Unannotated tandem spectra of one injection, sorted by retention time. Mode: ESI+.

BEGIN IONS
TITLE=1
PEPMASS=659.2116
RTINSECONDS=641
659.211 100
657.594 15
123.044 13
329.165 13
197.083 11
137.061 8
341.164 7
181.087 7
195.103 7
255.124 6
END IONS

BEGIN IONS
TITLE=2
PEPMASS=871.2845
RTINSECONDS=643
871.283 100
822.916 3
540.366 2
822.581 2
822.254 2
99.082 2
197.083 2
496.342 2
525.358 2
255.124 2
END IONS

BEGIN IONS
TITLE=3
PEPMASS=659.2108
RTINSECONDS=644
659.209 100
657.590 19
123.045 16
255.125 11
329.164 11
197.083 11
209.084 10
137.060 8
369.196 6
385.188 6
END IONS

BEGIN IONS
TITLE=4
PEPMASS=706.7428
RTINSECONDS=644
706.741 100
329.164 11
123.044 7
197.083 7
181.088 6
255.127 6
137.058 5
237.115 5
403.207 5
251.132 4
END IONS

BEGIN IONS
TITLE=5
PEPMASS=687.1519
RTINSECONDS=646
687.151 100
684.729 7
329.164 6
123.044 6
684.979 6
685.228 5
685.453 5
684.482 5
685.589 4
255.126 4
END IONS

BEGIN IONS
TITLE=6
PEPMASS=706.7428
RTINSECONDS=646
706.742 100
123.044 9
197.083 8
181.089 7
329.166 7
255.126 6
387.209 5
403.206 4
369.198 4
223.100 4
END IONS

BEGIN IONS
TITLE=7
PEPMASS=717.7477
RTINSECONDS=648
717.748 100
197.082 6
181.088 6
209.083 6
123.045 6
137.059 5
255.125 5
715.623 4
211.100 4
403.202 4
END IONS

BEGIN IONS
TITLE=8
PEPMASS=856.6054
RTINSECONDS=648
856.607 100
489.330 2
525.357 2
467.322 2
496.341 2
518.351 2
175.136 2
431.287 2
438.299 2
409.277 2
END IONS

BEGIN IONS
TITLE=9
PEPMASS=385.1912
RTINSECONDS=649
255.125 100
123.045 62
183.067 50
181.087 35
197.083 34
195.102 22
179.108 22
137.059 21
121.065 21
237.113 19
END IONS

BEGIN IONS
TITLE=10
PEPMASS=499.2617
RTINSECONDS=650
123.044 100
181.088 51
255.125 49
195.102 46
237.115 42
209.083 42
197.082 36
137.061 35
295.157 27
177.092 26
END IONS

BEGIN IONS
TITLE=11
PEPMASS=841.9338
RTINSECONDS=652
841.933 100
496.340 3
467.319 3
525.361 3
438.296 3
554.381 2
583.408 2
117.094 2
554.883 2
612.427 2
END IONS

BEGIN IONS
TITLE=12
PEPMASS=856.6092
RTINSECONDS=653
856.609 100
496.345 2
547.373 2
460.311 2
525.363 2
438.298 1
123.044 1
518.354 1
431.287 1
853.595 1
END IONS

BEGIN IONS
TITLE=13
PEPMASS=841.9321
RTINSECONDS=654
841.932 100
525.362 3
496.338 3
467.318 3
438.297 3
409.275 3
554.383 2
447.300 2
583.406 2
525.867 2
END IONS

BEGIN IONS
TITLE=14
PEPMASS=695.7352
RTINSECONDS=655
695.734 100
137.061 7
181.087 6
197.084 6
329.164 5
123.044 5
237.115 5
193.087 4
387.208 4
211.098 4
END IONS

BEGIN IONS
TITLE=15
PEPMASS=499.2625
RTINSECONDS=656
123.044 100
181.086 75
237.114 70
255.127 62
197.081 48
137.060 46
179.070 44
497.277 44
195.104 42
251.130 37
END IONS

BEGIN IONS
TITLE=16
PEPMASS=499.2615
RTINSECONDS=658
123.044 100
181.088 79
255.126 58
195.103 46
137.061 44
197.082 44
237.115 41
209.083 36
251.130 31
497.282 30
END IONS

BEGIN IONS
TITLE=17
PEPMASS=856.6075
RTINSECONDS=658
856.608 100
467.317 2
496.340 2
123.044 2
489.332 2
460.307 2
612.432 2
525.361 1
209.083 1
554.382 1
END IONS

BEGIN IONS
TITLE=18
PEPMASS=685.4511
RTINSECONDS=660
685.451 100
123.045 1
181.088 1
137.061 1
329.165 1
255.126 1
197.082 1
END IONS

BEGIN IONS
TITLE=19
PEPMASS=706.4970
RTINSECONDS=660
706.497 100
329.163 3
123.045 2
181.086 2
496.347 2
467.316 2
447.300 2
195.104 2
438.299 2
137.060 2
END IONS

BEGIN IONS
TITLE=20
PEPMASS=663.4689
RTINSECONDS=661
495.279 100
551.340 63
496.280 48
607.403 34
439.216 31
552.344 27
608.406 16
329.166 13
663.470 12
123.045 12
END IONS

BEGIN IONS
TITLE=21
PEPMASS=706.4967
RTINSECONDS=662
706.497 100
467.318 3
181.089 2
496.341 2
255.125 2
123.043 2
195.102 2
329.162 2
380.253 2
197.083 2
END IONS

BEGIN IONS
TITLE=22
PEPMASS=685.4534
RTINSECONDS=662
685.452 100
683.610 9
181.088 4
197.083 4
329.166 4
123.044 4
255.126 3
209.084 3
137.060 3
683.356 2
END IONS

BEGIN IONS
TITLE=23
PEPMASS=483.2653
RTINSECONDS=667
123.044 100
237.115 71
235.134 45
181.087 44
209.083 41
251.129 41
481.281 38
255.124 38
195.102 37
295.155 36
END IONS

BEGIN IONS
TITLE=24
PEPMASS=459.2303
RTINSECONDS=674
123.044 100
197.084 78
255.126 77
181.087 63
183.067 47
195.104 41
137.061 40
237.112 37
269.142 30
179.071 30
END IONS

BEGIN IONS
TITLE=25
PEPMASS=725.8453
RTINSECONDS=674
725.845 100
685.448 7
686.459 3
409.273 3
123.044 2
329.164 2
237.114 2
137.060 2
496.336 2
197.082 2
END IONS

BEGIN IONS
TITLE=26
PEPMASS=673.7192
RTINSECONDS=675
673.719 100
123.044 20
329.165 16
671.612 12
137.060 12
209.082 9
255.124 9
313.169 9
369.198 8
237.113 8
END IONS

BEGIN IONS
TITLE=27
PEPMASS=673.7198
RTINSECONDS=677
673.719 100
671.606 12
329.164 12
123.045 12
209.082 10
197.081 10
181.086 10
137.060 9
255.127 9
237.114 7
END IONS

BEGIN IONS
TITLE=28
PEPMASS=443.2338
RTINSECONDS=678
123.044 100
237.114 62
181.087 57
255.124 57
183.064 38
197.082 37
137.060 33
223.098 33
179.070 29
251.128 27
END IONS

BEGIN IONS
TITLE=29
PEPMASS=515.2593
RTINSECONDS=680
123.044 100
181.087 56
197.082 55
255.126 49
137.060 44
209.083 37
237.115 35
183.068 34
195.104 31
251.130 27
END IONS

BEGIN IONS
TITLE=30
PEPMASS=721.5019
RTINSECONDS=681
721.502 100
329.161 10
197.082 9
209.083 9
123.043 9
137.061 8
496.337 8
467.315 7
195.103 7
467.818 7
END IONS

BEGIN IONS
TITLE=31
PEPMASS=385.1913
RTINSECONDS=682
255.126 100
123.044 90
183.066 54
181.088 40
137.060 28
179.070 26
197.082 25
195.102 22
121.064 21
223.102 20
END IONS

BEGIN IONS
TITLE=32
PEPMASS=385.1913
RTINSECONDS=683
123.044 100
255.124 85
183.066 58
197.082 37
181.087 35
121.065 22
165.057 21
223.099 20
209.081 20
195.101 17
END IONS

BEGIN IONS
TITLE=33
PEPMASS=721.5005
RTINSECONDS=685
721.500 100
123.044 11
255.124 9
685.453 8
329.161 7
181.087 7
403.199 7
197.082 7
137.059 6
415.198 6
END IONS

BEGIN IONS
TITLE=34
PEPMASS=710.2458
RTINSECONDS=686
710.244 100
123.044 13
329.165 12
197.082 12
209.083 8
403.200 8
255.125 8
137.059 7
237.115 7
235.134 6
END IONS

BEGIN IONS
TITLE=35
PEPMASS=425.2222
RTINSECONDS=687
123.044 100
237.113 72
181.087 60
423.242 58
183.066 39
223.098 38
425.218 35
235.134 35
179.071 32
193.085 32
END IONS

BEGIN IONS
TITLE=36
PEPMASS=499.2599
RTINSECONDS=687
123.044 100
181.086 70
255.125 53
197.081 48
137.059 48
195.102 46
193.087 44
237.113 44
295.156 43
223.099 42
END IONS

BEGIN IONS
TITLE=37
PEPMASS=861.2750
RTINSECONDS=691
861.275 100
554.378 3
496.338 2
438.293 2
467.316 2
525.363 2
583.400 2
409.274 2
123.045 2
583.902 2
END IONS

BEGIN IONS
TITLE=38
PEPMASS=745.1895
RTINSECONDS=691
745.190 100
743.261 6
743.512 6
123.044 5
743.014 3
255.125 3
209.081 3
329.163 2
311.155 2
197.083 2
END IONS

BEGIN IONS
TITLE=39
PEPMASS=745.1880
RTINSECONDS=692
745.189 100
743.510 5
197.082 3
743.259 3
137.060 3
123.044 3
181.086 3
329.163 3
255.127 2
237.113 2
END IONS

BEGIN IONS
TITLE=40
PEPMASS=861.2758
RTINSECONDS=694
861.275 100
525.357 2
438.295 2
467.317 2
583.405 2
496.336 2
409.271 2
612.424 2
554.883 1
197.082 1
END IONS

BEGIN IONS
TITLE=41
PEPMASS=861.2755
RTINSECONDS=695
861.275 100
438.292 3
525.358 2
467.315 2
496.337 2
496.838 2
554.383 2
612.422 1
853.605 1
795.561 1
END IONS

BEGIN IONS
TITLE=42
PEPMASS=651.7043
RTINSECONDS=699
651.703 100
123.044 19
329.162 15
197.081 11
181.086 10
209.079 9
271.118 9
237.112 9
255.123 9
195.102 8
END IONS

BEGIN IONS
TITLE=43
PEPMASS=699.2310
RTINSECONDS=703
699.231 100
123.044 17
197.081 15
137.059 13
209.081 11
329.162 11
237.115 9
181.086 9
255.121 9
211.098 8
END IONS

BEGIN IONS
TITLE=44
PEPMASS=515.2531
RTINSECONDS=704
123.043 100
255.124 59
181.086 55
197.081 49
195.101 42
237.114 40
137.058 39
251.129 35
269.140 35
209.082 33
END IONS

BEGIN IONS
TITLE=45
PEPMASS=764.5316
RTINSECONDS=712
764.532 100
123.043 4
255.123 3
209.080 3
197.079 3
403.199 3
181.084 3
329.157 3
496.339 3
137.060 3
END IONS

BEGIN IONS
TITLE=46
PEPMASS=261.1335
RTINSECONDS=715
261.134 100
190.106 5
END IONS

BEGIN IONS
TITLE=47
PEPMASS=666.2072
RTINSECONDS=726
666.205 100
123.042 19
197.078 18
181.085 16
137.058 12
329.160 12
255.120 12
195.099 11
271.115 10
193.082 9
END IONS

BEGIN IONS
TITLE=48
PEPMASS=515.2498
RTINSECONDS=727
123.042 100
181.084 82
197.079 67
255.122 67
237.110 45
209.077 43
513.270 39
193.085 38
183.063 38
137.058 36
END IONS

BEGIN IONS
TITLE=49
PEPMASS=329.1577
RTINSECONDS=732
165.114 100
124.087 67
148.086 27
207.124 17
183.062 12
255.124 10
123.041 9
107.061 9
191.028 9
181.084 9
END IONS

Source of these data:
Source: Mus musculus
Acquired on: maXis
Preparation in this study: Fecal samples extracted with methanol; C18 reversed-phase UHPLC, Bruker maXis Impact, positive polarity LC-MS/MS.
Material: feces
Method: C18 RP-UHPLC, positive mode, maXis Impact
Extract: methanol
Project: SEED Mouse Fecal
